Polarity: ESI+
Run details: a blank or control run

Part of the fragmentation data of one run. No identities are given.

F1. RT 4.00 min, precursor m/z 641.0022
 ProductMz Relative %
=====================
   169.056         17
   209.027         13
   247.055         18
   249.874         14
   263.065         16
   272.933         14
   284.883         13
   287.947         23
   290.932         13
   337.997         17
   401.422         16
   430.868         13
   431.028         13
   442.458         13
   443.459         13
   468.007         13
   476.007         13
   499.011         16
   541.040         14
   553.455         16
   567.881         18
   578.512         15
   600.907         17
   601.993         31
   602.026         25
   603.033         20
   622.024         18
   641.002        100

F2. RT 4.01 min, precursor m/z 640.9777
 ProductMz Relative %
=====================
   100.954         28
   179.026         39
   223.054         27
   228.911         22
   269.002         34
   292.933         25
   301.882         20
   304.001         20
   335.157         24
   356.905         24
   371.035         27
   378.964         27
   391.054         24
   426.896         23
   509.922         48
   521.998         23
   540.007         22
   540.996         25
   542.985         25
   544.901         22
   581.463         27
   582.008         20
   585.085         20
   598.945         29
   601.955         25
   602.028        100
   637.907         29
   639.080         22

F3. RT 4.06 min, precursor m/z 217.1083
 ProductMz Relative %
=====================
    98.987          6
   100.992          8
   140.984          5
   152.993         11
   158.997          7
   165.004          5
   174.898          7
   193.005          9
   195.097          9
   199.997          7
   214.929          7
   217.107        100

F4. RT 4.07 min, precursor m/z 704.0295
 ProductMz Relative %
=====================
    90.972          6
   179.018          5
   220.086          6
   237.019          7
   268.933          7
   286.826          5
   364.918          5
   370.943          5
   373.029          6
   379.937          6
   430.965          6
   469.218          7
   528.497          5
   572.471          8
   576.387          5
   587.994          6
   602.029         11
   617.934          5
   620.947          5
   622.011          7
   628.945          5
   641.018          5
   642.890          6
   643.946          7
   644.007        100
   645.018         30
   651.104          6
   677.955          5

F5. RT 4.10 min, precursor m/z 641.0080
 ProductMz Relative %
=====================
   206.998         21
   211.011         35
   220.026         20
   233.916         24
   234.062         18
   244.998         20
   250.976         23
   283.907         26
   300.989         24
   350.896         21
   403.039         21
   413.971         30
   446.934         29
   468.986         24
   480.490         23
   498.923         19
   508.885         19
   518.819         26
   552.899         25
   562.009         51
   582.016         39
   602.015        100
   603.035         27
   608.056         21
   618.052         27
   621.039         20
   622.027         49
   641.014         90

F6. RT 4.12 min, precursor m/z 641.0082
 ProductMz Relative %
=====================
   163.054         30
   197.014         27
   266.935         24
   269.998         31
   285.130         26
   290.993         29
   317.006         24
   319.897         26
   337.109         24
   411.973         24
   426.850         56
   443.173         30
   483.028         27
   490.325         38
   501.103         27
   520.017         38
   520.083         42
   557.415         26
   562.026         24
   566.845         38
   582.966         25
   595.012         33
   602.022        100
   621.039         24
   622.034         50
   622.771         39
   637.968         26
   641.008         94

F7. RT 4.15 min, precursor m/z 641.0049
 ProductMz Relative %
=====================
   175.041         10
   197.127          8
   238.978         13
   243.965          9
   268.929         14
   269.938         11
   287.016          8
   309.949          8
   386.086         10
   393.975         10
   402.088          9
   459.162          8
   479.581          8
   489.961          8
   518.030         11
   526.419         13
   526.514         12
   536.421         14
   538.014          9
   539.998         10
   548.384         15
   573.029          9
   574.434          8
   596.007         10
   601.966         17
   602.037         26
   630.987          9
   641.001        100

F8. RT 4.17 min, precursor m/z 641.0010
 ProductMz Relative %
=====================
   191.956         15
   248.978         18
   249.102         11
   252.929         11
   259.012         13
   307.926         14
   314.213         19
   330.943         18
   331.969         14
   353.038         14
   362.956         16
   375.030         14
   375.966         14
   382.869         16
   386.034         13
   401.043         13
   408.883         13
   512.945         14
   571.824         13
   586.077         18
   591.898         12
   594.104         13
   601.413         14
   602.026        100
   603.006         12
   625.112         15
   630.996         14
   641.001         78

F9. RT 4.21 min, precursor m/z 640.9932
 ProductMz Relative %
=====================
   196.988        100
   212.908         46
   247.091         46
   250.936         59
   268.999         64
   276.959         69
   290.006         67
   290.921         46
   297.935         54
   313.031         90
   323.940         67
   351.960         77
   358.230         59
   403.444         80
   409.874         95
   438.978         62
   439.074         59
   440.990         90
   455.706         51
   465.021         51
   503.001         56
   520.952         59
   531.023         51
   556.028         74
   602.014         85
   615.990         59
   616.056         67
   619.159         56

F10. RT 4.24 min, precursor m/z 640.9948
 ProductMz Relative %
=====================
   159.924         39
   162.110         41
   186.953         38
   209.059         52
   223.931         33
   246.870         33
   269.131         33
   304.322         51
   335.039         52
   353.954         43
   371.975         43
   374.990         36
   421.016         30
   455.989         28
   498.484         41
   535.041         30
   540.009         39
   562.023         31
   575.024         52
   583.065         80
   591.028         30
   592.848         39
   593.980         38
   602.035        100
   617.974         33
   618.842         38
   618.944         36
   632.994         38

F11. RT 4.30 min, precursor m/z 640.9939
 ProductMz Relative %
=====================
   171.040         19
   265.945         24
   267.944         15
   316.938         24
   329.331         15
   333.945         24
   353.978         19
   371.898         15
   372.925         19
   408.743         16
   416.944         17
   435.990         16
   449.421         15
   457.989         17
   476.964         16
   492.893         16
   502.984         17
   526.553         17
   558.993         25
   562.012         18
   563.518         26
   582.011         18
   591.602         29
   597.891         17
   602.030        100
   637.983         16
   639.365         25
   640.999         91

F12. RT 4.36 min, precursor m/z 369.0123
 ProductMz Relative %
=====================
    80.947        100
   131.075         60
   151.078         58
   167.002         76
   171.944         49
   190.919         53
   196.112         64
   209.976         82
   248.930         51
   274.933         71
   289.946         78
   290.929         49
   310.960         62
   324.979         49
   327.958         47
   328.735         69
   329.002         56
   331.009         64
   331.406         51
   333.045         51
   335.404         58
   338.014         98
   339.010         56
   339.715         53
   348.768         80
   349.017         80
   357.978         78
   358.007         64

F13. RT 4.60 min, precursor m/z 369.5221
 ProductMz Relative %
=====================
   135.013         51
   156.999         42
   197.049         44
   212.922         82
   226.985         38
   245.926         51
   247.091         40
   247.927         98
   250.032         62
   265.962         40
   267.900         36
   268.926         62
   269.938         47
   288.989         38
   289.942         40
   292.937         45
   308.001         69
   320.986         62
   327.967         67
   333.959         36
   334.932         47
   342.935         47
   348.994         44
   350.004        100
   357.436         44
   358.007         51
   360.996         67

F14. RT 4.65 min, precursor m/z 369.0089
 ProductMz Relative %
=====================
   183.891         25
   207.013         21
   212.059         22
   216.029         23
   247.937         40
   251.993         23
   254.926         21
   265.029         86
   268.942         20
   274.951         21
   280.006         27
   300.987         28
   303.004         26
   311.103         27
   316.941         24
   325.957         32
   328.954         23
   329.089         22
   334.906         30
   335.951         30
   337.036         22
   339.735         32
   347.161         31
   348.736         23
   348.999        100
   351.003         22
   360.007         55
   367.203         34

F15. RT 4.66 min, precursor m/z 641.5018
 ProductMz Relative %
=====================
   128.948         37
   175.002         44
   208.096         41
   246.926         54
   309.958         31
   318.991         46
   341.179         32
   406.974         32
   417.877         41
   436.355         34
   459.375         41
   461.195         39
   479.234         41
   491.858         37
   506.007         32
   517.998         37
   521.011         32
   533.940         34
   542.457         34
   556.965         34
   570.408         36
   574.035         31
   601.082         36
   601.965         36
   602.023         63
   621.983         32
   633.044         42
   641.499        100

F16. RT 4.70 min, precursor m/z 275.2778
 ProductMz Relative %
=====================
   125.951         18
   135.113         12
   208.954         13
   233.029         15
   236.910         11
   256.262         46
   270.012         21
   275.279        100

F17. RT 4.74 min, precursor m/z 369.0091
 ProductMz Relative %
=====================
   124.088         36
   161.019         26
   191.958         28
   207.955         27
   210.972         37
   223.924         26
   225.067         26
   225.983         32
   245.935         28
   249.017         50
   269.937         45
   285.955         32
   289.782         28
   289.962         27
   298.004         28
   308.919         53
   308.976         37
   329.001         27
   338.766         29
   338.995         50
   344.886         32
   349.005        100
   352.036         28
   357.743         29
   359.006         29
   360.013         31
   360.210         32
   367.227         41

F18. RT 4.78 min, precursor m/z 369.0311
 ProductMz Relative %
=====================
    80.948         53
   118.001         53
   152.040         49
   171.034         60
   228.994         57
   237.019         60
   246.920         45
   252.836         64
   269.940         98
   271.901         49
   274.092         53
   297.009         47
   297.982         57
   303.964         49
   308.968         64
   309.132         49
   310.856         83
   317.997         89
   336.029         77
   336.344         62
   338.997         64
   339.999         57
   342.189         53
   348.006        100
   348.995         92
   350.006         47
   352.203         53
   360.011         51

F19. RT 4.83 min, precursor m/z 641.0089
 ProductMz Relative %
=====================
   214.871         31
   214.956         34
   246.896         30
   268.920         43
   287.981         25
   301.003         27
   302.004         39
   309.945         25
   352.933         29
   374.052         40
   386.020         32
   405.013         29
   456.340         24
   458.009         27
   511.584         31
   524.047         25
   530.689         27
   543.438         25
   573.019         44
   573.948         35
   574.034         26
   580.955         31
   602.015        100
   604.998         31
   617.960         40
   620.990         48
   635.031         29
   641.004         80

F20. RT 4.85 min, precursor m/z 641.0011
 ProductMz Relative %
=====================
   184.988         28
   213.970         18
   216.947         28
   247.923         30
   254.927         18
   268.720         23
   283.045         27
   331.963         29
   332.012         22
   377.101         19
   381.231         19
   397.989         17
   483.995         26
   485.063         20
   512.845         26
   522.008         20
   533.467         25
   533.987         38
   557.445         29
   561.992         19
   574.375         19
   578.476         19
   587.135         19
   592.997         20
   598.985         21
   602.015         71
   622.024         29
   641.005        100

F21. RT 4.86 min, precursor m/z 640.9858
 ProductMz Relative %
=====================
   120.033         70
   194.072         64
   204.971         85
   266.931         82
   284.909        100
   295.052         82
   310.995         61
   322.868         61
   348.042         94
   348.975         64
   350.950         88
   373.062        100
   380.881         61
   393.868         61
   415.885         58
   416.884         58
   417.027         64
   471.463         61
   474.986         58
   485.965         61
   538.012         67
   539.882         58
   562.043         67
   599.014         67
   600.156         73
   601.442         76
   602.060         70
   621.045         79

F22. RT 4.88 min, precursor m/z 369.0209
 ProductMz Relative %
=====================
   168.006         52
   175.039         50
   201.933         55
   224.985        100
   229.921         67
   231.946         73
   237.033         55
   246.924         62
   263.942         65
   264.933         55
   269.998         60
   289.950         95
   296.028         60
   297.050         62
   300.015        100
   304.857         60
   312.018         65
   331.954         73
   339.000         52
   339.727         62
   347.001         73
   349.008         55
   351.238         85
   352.880         58
   358.010         73
   367.185         83
   367.273         80

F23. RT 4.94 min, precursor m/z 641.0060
 ProductMz Relative %
=====================
   164.057         13
   201.056         11
   202.929         10
   258.902         12
   281.061         19
   289.948          9
   296.941         18
   399.183         15
   449.943         15
   468.038         10
   491.413         12
   510.003          9
   513.004         11
   530.976         21
   549.075         20
   565.536         15
   572.539         13
   581.030          9
   597.021         11
   601.013         12
   602.026         24
   602.281         20
   603.031         20
   605.980         14
   608.029         15
   621.996         14
   641.002        100

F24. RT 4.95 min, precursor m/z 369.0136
 ProductMz Relative %
=====================
   138.979         39
   171.009         67
   199.020         30
   202.979         35
   206.052         30
   212.892         33
   229.927         48
   232.924         39
   244.926         43
   246.923         41
   247.936         41
   266.907         46
   267.063         52
   274.943         39
   288.989         54
   298.791         43
   303.049         44
   306.035         50
   325.971         30
   338.006         50
   342.984         54
   347.967         48
   349.007        100
   349.961         74
   352.941         33
   358.238         35
   369.009         39

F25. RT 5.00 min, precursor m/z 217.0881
 ProductMz Relative %
=====================
    98.974         63
   133.968         61
   193.083        100

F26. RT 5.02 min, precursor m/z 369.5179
 ProductMz Relative %
=====================
    94.075         39
   100.966         25
   113.059         41
   135.003         24
   213.076         38
   224.106         40
   226.998         44
   227.023         24
   246.909         28
   247.929         29
   266.928         32
   273.064         28
   276.982         39
   280.947         40
   283.089         39
   303.964         28
   308.957         33
   314.932         29
   317.199         25
   321.123         32
   331.951         26
   338.995         35
   347.772         24
   349.005        100
   350.009         34
   355.959         31
   358.010         80
   360.012         26

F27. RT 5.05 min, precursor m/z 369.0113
 ProductMz Relative %
=====================
   133.033         38
   169.023         38
   185.951         30
   207.917         38
   207.952         29
   219.019         28
   219.131         38
   227.922         26
   228.928         39
   229.919         30
   262.982         30
   287.947         28
   289.987         33
   296.924         26
   298.954         29
   306.001         26
   310.929         47
   320.855         30
   328.990         39
   329.706         26
   340.891         36
   348.370         29
   349.010        100
   350.006         55
   351.255         36
   360.010         30
   367.260         29

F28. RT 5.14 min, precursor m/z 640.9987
 ProductMz Relative %
=====================
   136.009         33
   161.026         48
   178.936         33
   246.977         27
   259.960         33
   270.927         33
   286.917         32
   327.963         44
   332.971         32
   352.990         33
   390.902         36
   457.980         44
   463.818         28
   485.131         24
   486.955         39
   514.480         40
   520.924         37
   535.021         24
   561.253         28
   570.034         24
   581.999         40
   595.978         29
   602.029         69
   607.478         29
   612.984         31
   618.937         40
   622.040         61
   641.008        100

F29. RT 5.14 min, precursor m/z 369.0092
 ProductMz Relative %
=====================
   147.082         43
   158.933         57
   167.025         51
   173.938         47
   208.110         86
   210.922         80
   218.867         45
   227.927         41
   229.923         37
   244.922         47
   262.149         75
   267.946         37
   268.063         47
   277.087         43
   285.096         47
   285.960        100
   291.957         53
   297.985         61
   309.064         73
   313.944         41
   315.933         37
   324.995         45
   327.156         45
   348.004         39
   348.749         88
   349.006         43
   349.942         39
   360.010         51

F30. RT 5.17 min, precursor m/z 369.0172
 ProductMz Relative %
=====================
    84.043         62
   152.989         55
   189.166         55
   191.034         51
   243.944         60
   247.926         49
   248.979         45
   271.932         47
   277.962         49
   288.142         49
   306.935         62
   308.914         70
   309.954         60
   323.082         68
   328.000         51
   328.999         70
   329.995        100
   338.053         70
   339.033        100
   348.007         70
   348.923         55
   348.962         49
   349.015         53
   351.007         47
   353.982         55
   357.354         72
   367.202         53
   367.279         51

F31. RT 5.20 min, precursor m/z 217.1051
 ProductMz Relative %
=====================
   107.046          5
   120.031          7
   133.932          6
   134.974          8
   156.884         11
   169.990         12
   170.068          9
   174.985          8
   192.037         11
   193.002          7
   195.022          9
   217.102        100

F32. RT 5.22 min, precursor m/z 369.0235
 ProductMz Relative %
=====================
   120.973         45
   161.012         34
   174.962         42
   209.078         38
   212.917         42
   220.834         36
   230.952         51
   247.934        100
   247.990         47
   253.920         42
   288.179         47
   298.988         57
   308.992         47
   310.954         34
   330.929         42
   336.375         62
   338.972         40
   339.007         57
   339.056         42
   343.849         34
   343.979         70
   348.008         42
   348.750         64
   349.006         47
   350.010         45
   358.012         53
   360.008         49

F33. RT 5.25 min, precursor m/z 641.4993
 ProductMz Relative %
=====================
   158.934         30
   203.026         43
   229.919         31
   243.057         46
   303.893         33
   313.975         38
   339.173         48
   348.987         34
   379.181         31
   394.883         33
   435.989         61
   458.989         31
   485.029         43
   496.840         31
   497.984         38
   521.940         33
   537.979         31
   542.232         36
   565.152         33
   565.947         39
   579.125         33
   585.671         34
   591.159         33
   602.017        100
   603.136         36
   622.040         70
   639.247         31
   641.497         98

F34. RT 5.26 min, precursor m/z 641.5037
 ProductMz Relative %
=====================
   151.940         25
   188.935         20
   194.883         16
   199.124         23
   248.910         17
   252.929         31
   291.045         33
   322.844         33
   348.176         24
   380.904         17
   397.059         18
   412.915         24
   480.952         21
   509.348         30
   516.988         23
   521.603         24
   531.970         23
   537.671         27
   542.008         18
   546.767         31
   555.942         17
   581.995         27
   585.992         47
   586.599         20
   602.025        100
   637.965         23
   639.046         25

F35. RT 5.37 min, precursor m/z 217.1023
 ProductMz Relative %
=====================
   138.992          5
   144.984          9
   151.941          6
   187.016         11
   217.105        100

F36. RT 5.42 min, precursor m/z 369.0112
 ProductMz Relative %
=====================
   123.047         59
   125.015         63
   131.081         83
   170.956         59
   173.046         50
   231.086         87
   243.942         87
   247.912         67
   247.938         96
   285.985         72
   288.929        100
   288.982         46
   294.141         48
   298.003         78
   298.823         65
   308.996         89
   316.967         54
   318.026         96
   339.000         72
   347.998         72
   348.691         61
   348.788         96
   348.992         54
   353.927         50
   353.963         70
   356.258         54
   357.937         91
   369.008         54

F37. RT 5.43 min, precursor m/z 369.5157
 ProductMz Relative %
=====================
    85.097         48
   122.999         42
   133.086         34
   158.012         34
   188.922         48
   225.037         51
   244.944         34
   245.937         37
   247.934         66
   257.241         49
   271.936         34
   315.037         31
   317.040         29
   328.705         62
   339.003         74
   343.695         35
   348.002         75
   349.004        100
   350.039         38
   351.015         52
   351.149         38
   352.191         45
   359.004         35
   367.222         40

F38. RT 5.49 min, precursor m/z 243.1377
 ProductMz Relative %
=====================
   127.932          5
   128.986         15
   132.934          8
   142.904          8
   146.998          7
   172.973          7
   195.019         11
   219.022          7
   228.022          5
   230.071          9
   243.135        100

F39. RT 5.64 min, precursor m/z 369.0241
 ProductMz Relative %
=====================
   121.062         50
   123.026         50
   125.986         65
   135.017         82
   191.010         55
   195.030         50
   243.129         58
   245.952         55
   263.020         58
   263.901         52
   287.950         63
   307.179         50
   311.926         55
   315.880         55
   319.002         50
   321.085         55
   338.998         60
   345.405         77
   348.005        100
   348.995         73
   350.019         77
   351.190         68
   352.932         73
   353.080         58
   355.962         95
   358.010         58
   362.867         63
   367.003         55

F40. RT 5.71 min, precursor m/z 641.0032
 ProductMz Relative %
=====================
   142.078         59
   164.126         68
   183.034         56
   213.032         62
   227.967         76
   232.987         65
   289.008         97
   296.022         71
   361.031         53
   389.099        100
   428.832         65
   494.229         50
   530.277         53
   536.938         71
   568.352         76
   581.297         53
   582.014         47
   590.945         88
   595.071         65
   602.014         65
   603.042         47
   610.799         50
   618.036         59
   637.971         47

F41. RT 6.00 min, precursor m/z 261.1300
 ProductMz Relative %
=====================
   188.979          6
   192.035         12
   217.018          9
   242.176          7
   245.726         14
   247.933          9
   261.131        100

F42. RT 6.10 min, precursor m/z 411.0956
 ProductMz Relative %
=====================
   127.038          8
   170.998          8
   195.025          6
   248.107          6
   255.008          7
   266.884          6
   268.823          9
   273.021          7
   283.069          7
   290.938          6
   307.930          8
   343.915         14
   347.052          7
   348.070         11
   351.853         10
   370.965          6
   387.009         10
   390.125          9
   395.901          7
   399.041          8
   400.479         10
   409.069          5
   411.092        100

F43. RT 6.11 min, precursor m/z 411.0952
 ProductMz Relative %
=====================
    97.066          6
   125.993          6
   156.055          8
   163.000          6
   174.947          6
   177.012          4
   234.912          9
   243.944          4
   262.912          7
   265.917          4
   272.959          5
   303.134          5
   342.244          4
   349.839          5
   359.256          4
   367.980          6
   370.743          4
   409.268          5
   411.095        100

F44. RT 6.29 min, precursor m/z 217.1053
 ProductMz Relative %
=====================
   128.989          6
   154.936          6
   174.001         13
   186.113         12
   202.029          8
   203.100          7
   217.102        100

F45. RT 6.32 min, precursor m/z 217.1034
 ProductMz Relative %
=====================
   102.968          6
   117.000          6
   149.011         10
   151.928          9
   169.989          7
   174.957          5
   185.089          5
   203.105         14
   217.105        100

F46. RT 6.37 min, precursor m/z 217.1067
 ProductMz Relative %
=====================
    97.993          5
   114.971          8
   123.995          9
   158.013          8
   191.063         10
   194.985         16
   203.112         16
   212.106          6
   213.995          9
   217.107        100

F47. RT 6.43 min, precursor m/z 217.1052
 ProductMz Relative %
=====================
   153.936          8
   176.179          5
   176.967          6
   177.947          7
   217.105        100

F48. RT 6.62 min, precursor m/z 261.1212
 ProductMz Relative %
=====================
   198.949         68
   213.042         72
   219.230         88
   231.023        100

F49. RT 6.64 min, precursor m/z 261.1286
 ProductMz Relative %
=====================
   166.907          5
   168.097          7
   249.175         12
   250.022          7
   261.130        100

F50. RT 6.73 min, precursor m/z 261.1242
 ProductMz Relative %
=====================
   204.981         61
   256.985        100

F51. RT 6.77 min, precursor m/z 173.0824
 ProductMz Relative %
=====================
   103.947          9
   125.085          7
   128.962         11
   133.931          7
   145.071          7
   149.939          5
   162.025         11
   173.082        100
